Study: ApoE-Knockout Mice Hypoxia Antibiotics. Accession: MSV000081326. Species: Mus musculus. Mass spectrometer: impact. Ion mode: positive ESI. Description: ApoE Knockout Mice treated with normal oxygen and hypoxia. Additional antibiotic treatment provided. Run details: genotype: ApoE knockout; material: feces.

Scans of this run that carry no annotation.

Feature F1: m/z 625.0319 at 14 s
dominant at m/z 622.0276	623.0316.
intermediate at m/z 540.0063.
minor at m/z 245.9357	247.9346	267.9349	269.9375	274.9329	287.9476	289.9431	290.0083	290.9288	311.9457	329.9598	331.9549	333.9468	351.9598	352.9426	353.9565	354.9465	371.9685	373.9618	393.9715	395.9702	413.9756	415.9749	455.9893	457.9817	475.9941	476.9929	477.9890	478.9867	541.0101	542.0026	558.0179	559.0203.

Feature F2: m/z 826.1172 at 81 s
dominant at m/z 188.0711	622.0270.
intermediate at m/z 205.0957	623.0280.
minor at m/z 120.0839	130.0637	144.0865	146.0623	159.0881	187.9328	189.0732	190.0819	206.0972	227.0284	247.1194	301.1834	329.1364	361.1473	400.1459	411.1216	414.1885	439.2415	460.8953	467.8591	468.0667	477.9943	479.1086	534.8291	540.0081	559.0964	603.1812	622.1183	624.0294	763.9736.

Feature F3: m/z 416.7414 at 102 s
dominant at m/z 162.0553	208.0602.
intermediate at m/z 84.0790	109.0573	110.0687	114.0640	120.0798	129.1024	130.0520	130.0857	156.0778	157.1332	161.0974	163.0597	171.0762	171.1514	183.1486	185.0970	201.1265	209.0662	210.0678	215.1440	250.0833	251.1308.
minor at m/z 112.0421	116.0677	141.0661	147.0452	175.1207	187.1097	190.0846	195.1131	225.0972	258.1353	271.1682	281.1017.

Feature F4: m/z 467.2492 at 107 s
dominant at m/z 130.0860	136.0760	467.2497.
intermediate at m/z 84.0807	86.0961	110.0695	114.0658	115.0511	116.0709	120.0808	125.0686	126.0214	128.1135	129.1024	131.0834	141.0680	147.1143	159.0895	173.1323	183.1239	184.0768	187.1456	188.0730	201.1224	213.1264	223.1095	225.0985	242.1469	261.1259	296.1682	318.2184	336.2311	362.2073	376.1602	380.2219	386.1682.

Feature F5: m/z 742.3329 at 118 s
dominant at m/z 110.0699	120.0802	129.1029	136.0756	182.0811	187.1096	217.1345	232.0757	245.1289	246.1301	358.2130	476.1949	589.2757	742.3359.
intermediate at m/z 86.0956	142.0487	147.1106	155.0848	159.0887	183.1478	185.1631	197.1301	199.0727	213.1248	269.1168	271.1729	286.1362	299.1249	311.1391	329.1255	330.2120	359.1501	373.1599	383.1560	448.1935	477.1972.

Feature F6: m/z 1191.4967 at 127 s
dominant at m/z 462.2667	463.2693	480.2766	498.2874.
intermediate at m/z 337.2515	481.2798	499.2923	516.2972	1013.5764	1031.5842.
minor at m/z 126.0220	319.2427	338.2560	460.2525	464.2678	478.2620	482.2792	496.2748	500.2874	514.2840	517.2987	518.2961	596.2488	995.5663	996.5690	1014.5780	1015.5830	1029.5692	1032.5924	1033.5922	1093.5312	1094.5388	1111.5443	1112.5448	1113.5427	1191.5128.

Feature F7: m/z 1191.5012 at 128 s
dominant at m/z 462.2666	463.2694	480.2767	498.2865.
intermediate at m/z 337.2519	481.2797	499.2896	516.2976	1013.5781	1031.5878.
minor at m/z 338.2560	460.2535	464.2662	465.2733	478.2612	482.2773	483.2807	498.1917	500.2896	501.2925	514.2856	517.3005	518.2959	596.2533	995.5682	1014.5817	1015.5822	1016.5787	1032.5892	1033.5934	1093.5264	1094.5397	1111.5457	1112.5476	1113.5491	1191.5107.

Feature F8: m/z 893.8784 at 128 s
dominant at m/z 462.2668	463.2693	480.2762.
intermediate at m/z 337.2503	481.2761	498.2856.
minor at m/z 120.0772	126.0205	159.1180	173.1268	208.0640	217.1330	227.1407	227.1796	232.0720	241.1972	279.1433	297.1474	299.1976	300.1956	319.2419	338.2551	339.2576	354.1692	358.2105	359.1742	387.1732	464.2621	482.2786	483.2754	484.2198	499.2925	500.2809	516.2996	517.3000	603.2982.

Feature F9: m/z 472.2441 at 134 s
dominant at m/z 180.1018.
intermediate at m/z 168.0653	181.1046	347.1603.
minor at m/z 102.0561	108.0473	110.0706	112.0893	120.0808	124.0750	131.0827	140.0726	147.1095	149.1283	156.0766	157.1065	161.1315	163.1107	166.0872	169.1033	171.1162	177.1267	185.0950	187.1501	195.0790	209.1334	227.1813	231.0970	231.1406	235.1499	303.1692	345.1473	348.1390	348.1641	400.1420	456.3015.

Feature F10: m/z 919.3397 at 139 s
dominant at m/z 110.0721	919.3365.
intermediate at m/z 195.0878	225.0999	231.1480	447.1314	516.1491	663.2153	689.1927	691.2154	891.3390	901.3279	903.3459	904.3455.
minor at m/z 111.0734	148.0796	167.0946	180.0780	259.1481	282.1224	372.0955	378.2187	390.1051	431.2412	645.1982	690.1797	774.2828	775.2998	804.3011	832.3044	873.3236	875.3309	876.3531	892.3455	893.3608	902.3252.

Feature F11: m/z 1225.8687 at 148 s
dominant at m/z 355.2635	373.2737.
intermediate at m/z 356.2661	374.2763	391.2830.
minor at m/z 159.1165	161.1324	173.1331	181.1213	273.1858	313.2171	319.2402	337.2525	338.2556	343.2623	345.2766	357.2700	375.2790	392.2862	409.2941	817.5792	818.5846.

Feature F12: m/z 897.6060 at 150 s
dominant at m/z 355.2627	373.2742	425.3053	441.2988	453.2979	471.3102	489.3198.
intermediate at m/z 133.1028	159.1197	161.1349	219.1756	223.1340	247.1710	337.2504	353.2447	356.2664	371.2521	374.2797	407.2925	423.2913	435.2875	442.3047	454.3059	455.3107	469.2953	472.3107	473.3087	487.3018	491.3099.
minor at m/z 149.0959	215.1419	219.1400	233.1534	246.1592	389.2758	490.3251.

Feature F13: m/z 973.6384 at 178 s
dominant at m/z 192.0659	437.2997	455.3146	465.3022	483.3106	484.3098	501.3194.
intermediate at m/z 146.0610	161.1347	174.0579	175.1457	187.1486	189.1645	193.0688	193.1570	199.1469	203.1443	211.1497	215.1758	217.1533	221.1570	245.1586	275.1663	289.1766	355.2269	355.2625	373.2782	400.2439	419.2936	438.3051	439.3190	447.2878	456.3203	469.3341	502.3315	582.3425.

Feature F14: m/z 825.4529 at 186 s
dominant at m/z 437.1923.
intermediate at m/z 299.2628	438.1956.
minor at m/z 119.0887	147.0742	155.0823	156.0808	157.0925	184.0729	205.0911	277.1528	297.1639	299.2237	305.9756	308.2853	323.1738	355.2717	363.1900	379.1799	385.3096	399.3253	427.3371	434.2668	435.1944	439.1948	441.0046	455.2004	474.2393	475.2068	558.3999	561.2882	568.7671	620.8314	762.2355	799.5330	823.9343.

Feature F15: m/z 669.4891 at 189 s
dominant at m/z 669.4902.
minor at m/z 107.0878	117.0591	133.0605	143.0402	153.0407	163.1144	171.1121	180.0781	183.1346	184.0757	203.1821	213.1642	233.0145	262.2321	268.1632	279.2333	280.2401	287.2281	289.1619	301.2574	304.0518	309.1181	351.1886	355.2478	447.2409	473.2438	491.8150	525.2614	525.4721	580.0688	596.6215	605.3844	622.0373	652.3084	667.4814.

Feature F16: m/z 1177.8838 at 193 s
dominant at m/z 357.2804	358.2827.
intermediate at m/z 375.2898	785.5909.
minor at m/z 243.2108	339.2684	340.2716	357.2404	359.2853	376.2927	393.2997	767.5804	768.5825	786.5939	787.5973.

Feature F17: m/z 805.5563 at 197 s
dominant at m/z 413.2661.
intermediate at m/z 184.0740	414.2690.
minor at m/z 185.0767	415.2713.

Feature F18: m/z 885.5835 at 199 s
dominant at m/z 413.2662	495.3078.
intermediate at m/z 414.2695	496.3086.
minor at m/z 128.0682	159.0829	170.0924	184.0789	219.1705	275.0911	282.2872	301.3027	307.9845	316.1349	355.2666	356.2656	373.2699	390.1385	399.1738	408.3109	410.3271	413.2081	413.7386	415.2643	440.2519	455.2703	473.3134	496.2448	497.3095	513.2944	522.7219	535.2825	565.1205	688.3571	770.2387	883.5325.

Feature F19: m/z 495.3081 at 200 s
dominant at m/z 495.3065.
intermediate at m/z 184.0741.
minor at m/z 104.1079	107.0877	129.0550	134.0984	137.0573	140.0432	145.0933	149.0965	153.0973	154.0968	159.1207	161.1365	163.1476	175.1165	177.1654	195.0043	198.0347	219.1679	227.1155	228.1791	244.1638	250.1526	270.1920	274.1429	308.8274	309.2615	368.2910	397.2031	403.2785	439.3751	451.3084	456.3207	477.1927	493.2484.

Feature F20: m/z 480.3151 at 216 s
dominant at m/z 480.3175.
intermediate at m/z 119.0822	149.0957	177.1548	187.1458.
minor at m/z 93.0714	110.0674	125.0174	149.1291	152.0789	157.1025	159.1137	163.0762	175.1159	177.0949	181.0628	184.0709	184.1142	190.1726	194.1281	195.1255	201.1265	207.1353	220.1415	229.1889	232.1458	267.2021	271.1750	283.0919	339.2811	341.3120	367.3041	406.2152	436.2003	463.2831	465.4383.

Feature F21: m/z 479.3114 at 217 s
dominant at m/z 479.3121.
minor at m/z 86.0951	105.0675	119.0860	121.1018	122.1087	135.1195	149.0972	150.1004	151.0769	161.1312	176.1497	180.1234	183.1157	187.1147	187.1537	189.1612	191.1099	197.1362	213.1750	214.1600	216.1772	222.0750	225.1631	231.1184	231.1730	234.1557	250.1306	307.2757	338.1205	339.2882	395.3146	423.2674	423.3329	425.3343	441.3205.

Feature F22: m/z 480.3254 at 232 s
dominant at m/z 104.1087	125.0003	181.0243	184.0730	215.1444	245.1652.
intermediate at m/z 86.0962	105.0675	107.0733	107.0898	114.0664	123.1231	124.9773	140.0739	149.0958	151.0170	156.0559	165.0786	168.8896	181.0037	182.1362	188.0421	188.1568	191.1459	195.0643	203.1849	204.1152	218.1546	228.1671	229.1257	240.0946	240.1386	279.2298	308.2329	415.3567	444.3895.

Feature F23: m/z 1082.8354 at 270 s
dominant at m/z 146.9833	782.5645	783.5663.
intermediate at m/z 542.4922	599.5007	723.4954	724.4966	780.5463	784.5738.
minor at m/z 86.0949	147.9934	164.9917	175.1208	184.0684	188.0011	198.0937	205.0912	314.2545	454.2293	467.2617	544.4924	572.5825	577.5112	578.5226	598.4781	600.5049	721.4810	725.5110	726.5078	726.5541	727.5084	727.5732	752.5222	778.5430	783.4955	848.9346.

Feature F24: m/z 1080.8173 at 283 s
dominant at m/z 782.5642	783.5681.
intermediate at m/z 146.9827	599.4988	600.5024	723.4922	724.4935	780.5482	784.5704.
minor at m/z 86.0965	111.1166	121.0986	147.9866	148.9824	164.9910	469.2611	575.5022	577.5172	578.4618	578.5261	595.4586	597.4805	598.5083	601.5018	719.4590	720.4594	721.4793	722.4845	725.4915	726.5564	778.5303	779.5273	781.5518	782.3676	783.3521	784.2772.

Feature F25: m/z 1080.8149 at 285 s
dominant at m/z 780.5542	782.5624	783.5679.
intermediate at m/z 146.9817	184.0742	577.5264	599.4972	600.5046	666.4869	723.4964	724.4969	781.5564.
minor at m/z 86.0971	95.0899	162.0758	433.2524	463.1727	484.2703	542.4000	599.4039	599.4425	648.5992	665.2479	695.4395	725.5051	725.5670	726.5608	754.5799	778.5349	779.5243	780.4141	782.4526	783.4630	784.5523	784.5679	791.4565.

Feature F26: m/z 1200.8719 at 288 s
dominant at m/z 723.4953	782.5636.
intermediate at m/z 146.9818	184.0753	599.4979	724.4933	725.5537	780.5413	783.5677.
minor at m/z 147.9715	164.9890	183.9171	191.1101	327.0624	597.4781	600.5098	601.5015	666.4819	667.4901	673.9304	721.4621	723.3423	725.4946	726.5576	760.5837	768.5555	769.6149	774.4563	778.5279	780.4418	781.5408	782.4627	784.5642	803.5527	806.6152	828.5510.

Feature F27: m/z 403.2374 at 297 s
dominant at m/z 173.0857	174.0921	188.1066	202.1233	213.1146	228.1387	359.1768	373.1914	387.2101	403.2373.
intermediate at m/z 176.1044	184.0739	187.0992	198.0935	199.1000	203.1203	214.1241	216.1376	229.1417	241.1488	333.1580	345.1603	347.1730	374.1965	388.2113.
minor at m/z 145.0893	148.0789	175.0925	189.1126	200.1515	215.1081	266.1538	304.1260	317.1717	319.1472	360.2199.

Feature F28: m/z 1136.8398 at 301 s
dominant at m/z 146.9825	184.0735	782.5627	783.5604.
intermediate at m/z 164.9942	599.5009	723.4932	726.5692	780.5524.
minor at m/z 86.0972	147.9837	185.0784	204.0892	468.2609	542.4793	546.4707	577.5160	578.5078	579.5270	591.7915	600.5032	601.5095	666.4876	667.4855	699.0467	707.2790	707.4680	721.4774	724.4890	725.5510	760.5681	781.5464	782.7120	784.5758	785.5930	828.5457.

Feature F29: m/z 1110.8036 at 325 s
dominant at m/z 146.9828	184.0740	723.4914	782.5665	783.5690.
intermediate at m/z 599.4948	600.5052	724.4961	725.5138	725.5618	780.5551	784.5690.
minor at m/z 86.0983	127.1170	147.9886	185.0764	186.0831	575.5239	577.5206	578.5083	599.3877	600.4450	601.5081	666.4769	667.4735	721.4773	725.4713	726.5533	728.5096	753.5360	754.5399	756.4957	757.5525	781.4995	781.5481	783.3849.

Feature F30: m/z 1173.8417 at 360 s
dominant at m/z 146.9827	184.0733	782.5589	804.5494.
intermediate at m/z 599.4974	621.4833	723.4907	724.4973	754.5290	783.5650	802.5341	805.5524.
minor at m/z 185.0783	186.0791	198.0573	219.2148	243.0264	282.2684	305.9995	478.3190	597.4792	622.4872	695.4690	697.4698	722.4550	743.4662	745.4686	756.5558	760.5903	761.5914	773.4982	780.5428	784.5690	803.5309	828.5739	1171.7897.

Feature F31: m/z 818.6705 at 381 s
dominant at m/z 184.0736	638.6075.
intermediate at m/z 185.0779	282.2804.
minor at m/z 81.0690	146.9823	186.0837	204.1852	225.1451	243.1132	250.2534	253.2551	264.2685	265.2547	265.2849	267.8632	283.2858	284.1986	300.2905	301.2893	356.3524	428.3833	505.2466	591.5830	592.6005	620.5932	621.5991	637.5198	637.7461	639.4592	639.6109	656.6186	657.6068	754.5314	804.5407	816.5370.

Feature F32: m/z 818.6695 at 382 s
dominant at m/z 184.0735.
intermediate at m/z 185.0774	264.2670	282.2785	638.6052	639.6077.
minor at m/z 53.0225	70.9258	87.0995	95.0898	96.0806	143.0151	146.9851	164.9915	185.0312	198.0839	265.2563	270.2803	282.2131	283.2810	284.2859	300.2867	301.2963	318.2991	328.3329	602.5993	620.5956	621.4671	621.5968	636.5145	637.6286	640.6161	656.6123	657.6276	754.5294	761.5396.

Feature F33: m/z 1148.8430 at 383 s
dominant at m/z 184.0734.
intermediate at m/z 146.9812	723.4894	754.5266	755.5379	756.5421	782.5673	783.5682.
minor at m/z 151.1496	164.9952	185.0768	198.0922	571.4732	573.4620	577.5206	597.4894	599.4952	600.5001	696.4718	724.5009	732.5551	733.5535	746.4788	754.4193	757.5527	759.5616	760.5741	761.5858	762.5796	779.5308	780.5447	784.5789	785.5500	804.5443	806.5393	808.5736.

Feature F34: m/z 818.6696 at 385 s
dominant at m/z 184.0745.
intermediate at m/z 264.2662	282.2767	300.2874	638.6053.
minor at m/z 86.0896	86.1136	117.0935	125.0003	143.1069	146.9827	184.0379	185.0755	186.0783	251.2309	252.2683	264.1865	265.2487	265.2721	283.0106	302.2245	310.3200	318.3019	340.3614	380.3013	386.2740	612.4996	620.5369	620.5945	633.4853	639.6204	640.6147	656.5994	658.6514	758.4810	760.5594.

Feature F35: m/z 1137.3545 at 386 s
dominant at m/z 184.0735.
intermediate at m/z 146.9828	754.5333	782.5623.
minor at m/z 124.9995	164.9939	185.0751	186.0878	467.2745	549.4911	550.5037	572.4689	595.4567	599.5027	600.5030	695.4581	719.4620	723.4830	732.4838	732.5511	733.5576	734.5613	735.5607	755.5358	756.5490	760.5774	761.5900	762.5941	774.6031	778.5460	779.5365	780.5490	780.6080	781.5048	783.5706	784.5744.

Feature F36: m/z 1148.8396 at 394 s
dominant at m/z 184.0733.
intermediate at m/z 146.9833	723.4951	760.5851	782.5649	783.5645.
minor at m/z 86.0983	164.9897	185.0795	198.0937	549.4897	571.4669	573.4976	575.5077	575.5547	577.5251	595.4778	597.4907	599.5023	695.4592	719.4367	719.4542	721.4741	724.4927	734.5837	754.5336	755.5317	756.5496	757.5497	758.5700	759.5724	761.5814	778.5262	780.5469	781.5566	804.5526.

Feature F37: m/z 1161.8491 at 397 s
dominant at m/z 184.0746	782.5615.
intermediate at m/z 146.9835	185.0764	719.4549	723.4969	755.5371	780.5493	781.5580	783.5671	804.5515	807.5643.
minor at m/z 184.0320	571.4620	595.4631	597.4044	597.4833	621.4851	623.4566	695.4596	720.4714	721.4779	725.4323	731.4518	754.5363	756.5370	758.5723	760.5865	761.5779	762.5713	778.5330	786.5833	796.6082	805.5557	806.5605	830.5361.

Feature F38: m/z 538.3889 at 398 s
dominant at m/z 258.1870.
intermediate at m/z 259.1856	282.2805	372.2594	400.2816.
minor at m/z 83.0299	121.0831	123.1175	128.1001	188.1013	201.1409	213.1485	215.1263	217.1443	230.1589	240.2809	241.1990	242.1534	252.2729	254.2880	256.2623	264.2694	266.2824	270.2772	275.1563	277.1670	283.2814	284.2562	300.2900	321.1982	357.2191	373.2538	382.2929	401.2886	402.2869	522.5253.

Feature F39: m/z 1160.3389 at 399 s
dominant at m/z 184.0746.
intermediate at m/z 146.9836	723.4888	755.5459	761.5901	780.5550	782.5704	783.5696	804.5410.
minor at m/z 86.0982	164.9929	185.0770	198.0970	576.5010	577.5247	598.4777	599.4928	600.5138	621.4661	719.4591	721.4764	724.4972	732.5554	745.4756	754.5380	755.5381	756.5493	757.5546	758.4752	758.5677	778.5354	779.5359	784.5703	805.5546	806.5657	828.5491.

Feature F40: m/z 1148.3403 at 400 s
dominant at m/z 184.0739.
intermediate at m/z 146.9801	185.0755	597.4894	754.5374	758.5683	760.5886	780.5515	782.5655	783.5636.
minor at m/z 186.0800	198.0877	550.4902	577.4222	579.5060	595.4489	598.4886	599.5033	600.5029	719.4693	721.4790	722.4516	722.4878	723.4868	755.5380	756.5464	759.5699	761.5884	762.5930	778.5322	779.5424	781.5522	782.4599	784.5723	805.5621	808.5971.
